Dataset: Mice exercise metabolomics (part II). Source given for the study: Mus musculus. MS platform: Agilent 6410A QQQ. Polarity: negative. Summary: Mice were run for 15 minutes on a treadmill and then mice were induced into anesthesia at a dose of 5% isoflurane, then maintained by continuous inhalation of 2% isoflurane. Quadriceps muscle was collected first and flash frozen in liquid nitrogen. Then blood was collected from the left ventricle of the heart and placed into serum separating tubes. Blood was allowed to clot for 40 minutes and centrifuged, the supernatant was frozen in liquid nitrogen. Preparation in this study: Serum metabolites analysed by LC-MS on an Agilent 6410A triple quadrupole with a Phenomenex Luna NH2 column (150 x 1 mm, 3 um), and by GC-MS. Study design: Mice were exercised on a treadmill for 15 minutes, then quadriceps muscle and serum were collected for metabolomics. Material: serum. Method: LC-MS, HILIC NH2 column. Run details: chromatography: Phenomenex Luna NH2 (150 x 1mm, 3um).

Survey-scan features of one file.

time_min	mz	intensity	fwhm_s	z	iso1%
14.57	235.184	7.6e2	16	-	-
14.58	159.848	1.8e3	36	-	-
14.58	272.889	1.0e3	19	-	-
14.58	581.370	8.4e2	114	-	-
14.60	290.913	1.0e3	10	-	-
14.60	256.245	8.6e2	8	-	-
14.62	365.890	8.0e2	23	-	-
14.63	170.837	1.7e3	38	-	-
14.65	461.272	1.3e3	23	-	-
14.65	335.906	7.4e2	21	-	-
14.68	173.960	1.6e3	43	-	-
14.68	211.935	1.1e3	13	-	-
14.68	168.839	1.0e3	16	-	-
14.68	513.294	7.5e2	25	-	-
14.70	250.984	1.6e3	31	-	-
14.70	270.940	1.2e3	6	-	-
14.70	341.037	9.3e2	29	-	-
14.70	334.145	8.0e2	8	-	-
14.70	132.999	7.5e2	48	-	-
14.72	366.889	1.8e3	16	-	-
14.72	172.836	1.5e3	18	-	-
14.72	311.914	1.1e3	16	-	-
14.73	196.905	1.6e3	41	-	-
14.73	195.036	1.4e3	17	-	-
14.73	314.908	1.1e3	18	-	-
14.73	444.243	9.0e2	145	-	-
14.73	326.030	8.4e2	41	-	-
14.75	136.939	2.0e3	16	-	-
14.75	433.299	1.9e3	86	-	-
14.75	256.239	1.3e3	25	-	-
14.75	290.909	1.1e3	17	-	-
14.75	221.846	1.1e3	26	-	-
14.77	163.842	9.0e2	13	-	-
14.77	352.859	7.6e2	32	-	-
14.78	261.060	1.5e3	36	-	-
14.80	274.880	8.5e2	43	-	-
14.82	214.917	1.7e3	31	-	-
14.85	417.075	9.9e2	55	-	-
14.85	335.798	8.3e2	19	-	-
14.87	194.909	2.2e3	38	-	-
14.87	299.824	1.6e3	27	-	-
14.87	274.053	1.2e3	18	-	-
14.87	513.299	7.5e2	23	-	-
14.88	219.848	1.5e3	9	-	-
14.88	143.110	1.1e3	19	-	-
14.88	272.887	1.0e3	17	-	-
14.88	983.996	7.4e2	24	-	-
14.92	461.274	1.4e3	66	-	-
14.93	297.827	2.1e3	42	1	17
14.93	637.356	8.1e2	55	-	-
14.95	136.941	1.8e3	10	-	-
14.95	214.920	1.8e3	9	-	-
14.95	257.929	1.0e3	56	-	-
14.95	338.899	7.8e2	29	-	-
14.95	447.273	7.7e2	43	-	-
14.97	366.892	1.8e3	15	-	-
14.97	263.060	8.4e2	10	-	-
14.98	194.912	2.0e3	10	-	-
14.98	161.847	1.6e3	7	-	-
14.98	449.292	9.5e2	34	-	-
15.00	176.049	1.8e3	49	-	-
15.00	261.061	1.6e3	7	-	-
15.00	997.018	1.4e3	9	-	-
15.00	172.839	1.1e3	15	-	-
15.00	195.038	9.6e2	7	-	-
15.00	168.840	8.2e2	12	-	-
15.02	337.902	9.1e2	19	-	-
15.02	365.893	9.1e2	33	-	-
15.02	259.925	8.1e2	44	-	-
15.03	173.964	1.3e3	9	-	-
15.03	314.911	1.2e3	13	-	-
15.03	248.047	1.1e3	47	-	-
15.03	581.375	7.8e2	8	-	-
15.03	313.912	7.7e2	15	-	-
15.05	268.906	1.5e3	27	-	-
15.05	433.296	1.5e3	15	1	33
15.05	115.082	1.0e3	9	-	-
15.07	290.912	1.1e3	15	-	-
15.07	212.938	9.3e2	15	-	-
15.07	333.803	7.4e2	46	-	-
15.08	330.926	1.7e3	25	-	-
15.08	174.962	1.6e3	15	-	-
15.08	311.911	1.1e3	21	-	-
15.08	335.911	1.0e3	15	-	-
15.08	274.884	9.5e2	16	-	-
15.08	248.053	7.4e2	7	-	-
15.10	171.141	1.3e3	45	-	-
15.10	173.958	1.3e3	13	-	-
15.10	290.909	1.1e3	20	-	-
15.10	345.091	9.6e2	27	-	-
15.10	208.075	9.2e2	10	-	-
15.12	515.284	8.6e2	31	-	-
15.13	219.847	1.6e3	13	-	-
15.13	272.886	1.0e3	15	-	-
15.15	339.039	1.6e3	55	-	-
15.15	299.827	1.5e3	12	-	-
15.15	259.823	8.7e2	17	-	-
15.15	337.909	8.2e2	17	-	-
15.15	253.024	7.7e2	9	-	-
15.17	164.838	1.3e3	10	-	-
15.17	293.893	9.8e2	32	-	-
15.17	259.924	8.9e2	16	-	-
15.17	227.206	8.3e2	44	-	-
15.17	477.265	7.8e2	39	-	-
15.17	294.890	7.6e2	11	-	-
15.17	341.034	7.5e2	32	-	-
15.18	505.279	7.4e2	20	-	-
15.20	299.821	1.5e3	10	-	-
15.20	132.871	1.3e3	13	-	-
15.22	297.824	2.0e3	6	-	-
15.22	174.957	1.6e3	6	-	-
15.22	327.020	1.2e3	37	-	-
15.22	442.869	8.4e2	59	-	-
15.22	335.799	7.7e2	17	-	-
15.23	168.839	7.4e2	21	-	-
15.25	261.060	1.7e3	36	1	19
15.25	268.903	1.5e3	9	-	-
15.25	221.848	1.0e3	5	-	-
15.28	159.848	1.8e3	23	-	-
15.28	339.035	1.2e3	22	-	-
15.28	132.999	8.3e2	14	-	-
15.30	132.875	1.0e3	8	-	-
15.30	163.843	8.6e2	29	-	-
15.30	248.049	8.4e2	11	-	-
15.30	333.804	8.3e2	29	-	-
15.32	198.960	8.2e2	5	-	-
15.33	193.058	1.2e3	50	-	-
15.33	256.239	9.5e2	16	-	-
15.35	290.912	9.9e2	27	-	-
15.35	274.880	9.0e2	8	-	-
15.35	806.989	8.5e2	17	-	-
15.35	513.304	7.7e2	7	-	-
15.37	299.822	1.8e3	4	-	-
15.37	330.925	1.6e3	22	1	35
15.37	274.054	9.5e2	30	-	-
15.37	306.080	9.2e2	17	-	-
15.38	297.826	2.1e3	9	-	-
15.38	134.868	1.1e3	11	-	-
15.40	170.836	1.1e3	40	-	-
15.40	335.909	8.8e2	9	-	-
15.42	212.936	9.3e2	12	-	-
15.43	143.113	1.3e3	13	-	-
15.43	235.927	8.2e2	25	-	-
15.45	136.940	1.9e3	35	-	-
15.47	635.358	1.5e3	95	-	-
15.48	214.920	1.7e3	13	-	-
15.48	489.280	1.6e3	39	-	-
15.48	211.936	1.2e3	32	-	-
15.48	195.035	1.1e3	39	-	-
15.50	446.238	9.0e2	14	-	-
15.52	431.231	1.7e3	11	-	-
15.52	136.938	1.7e3	6	-	-
15.52	477.264	8.9e2	21	-	-
15.52	529.291	7.8e2	14	-	-
15.52	470.258	7.7e2	69	-	-
15.53	219.847	1.7e3	29	-	-
15.53	270.939	1.6e3	10	-	-
15.53	311.908	1.3e3	33	-	-
15.53	274.878	1.1e3	6	-	-
15.55	208.074	1.2e3	21	-	-
15.55	335.796	1.0e3	6	-	-
15.55	357.220	8.3e2	8	-	-
15.55	444.245	7.7e2	8	-	-
15.58	221.846	1.4e3	23	-	-
15.58	294.896	9.1e2	8	-	-
15.58	332.917	8.2e2	12	-	-
15.60	214.919	1.7e3	20	-	-
15.60	343.216	1.7e3	12	-	-
15.60	212.934	1.1e3	23	-	-
15.60	403.199	9.3e2	13	-	-
15.63	196.908	1.6e3	32	-	-
15.63	470.262	9.0e2	12	-	-
15.63	375.178	8.1e2	8	-	-
15.65	488.288	1.2e3	63	-	-
15.65	438.970	9.9e2	8	-	-
15.67	315.183	1.8e3	4	-	-
15.67	176.047	1.5e3	21	-	-
15.67	199.172	8.1e2	14	-	-
15.68	196.905	2.0e3	26	-	-
15.68	268.906	1.5e3	49	-	-
15.68	433.301	1.3e3	14	-	-
15.68	351.183	1.2e3	8	-	-
15.68	143.109	9.6e2	14	-	-
15.70	339.035	1.5e3	24	-	-
15.70	250.985	1.2e3	34	-	-
15.70	351.189	1.2e3	9	-	-
15.70	274.883	1.0e3	27	-	-
15.70	505.276	8.4e2	30	-	-
15.72	297.824	2.0e3	10	-	-
15.72	59.017	8.8e2	45	-	-
15.72	332.921	8.0e2	25	-	-
15.73	235.929	7.5e2	15	-	-
15.75	337.902	9.8e2	46	-	-
15.75	235.182	7.6e2	21	-	-
15.77	330.919	1.5e3	8	-	-
15.77	171.142	1.2e3	26	-	-
15.77	449.291	1.2e3	47	-	-
15.77	164.838	1.1e3	10	-	-
15.77	168.838	1.0e3	10	-	-
15.77	806.992	9.5e2	66	-	-
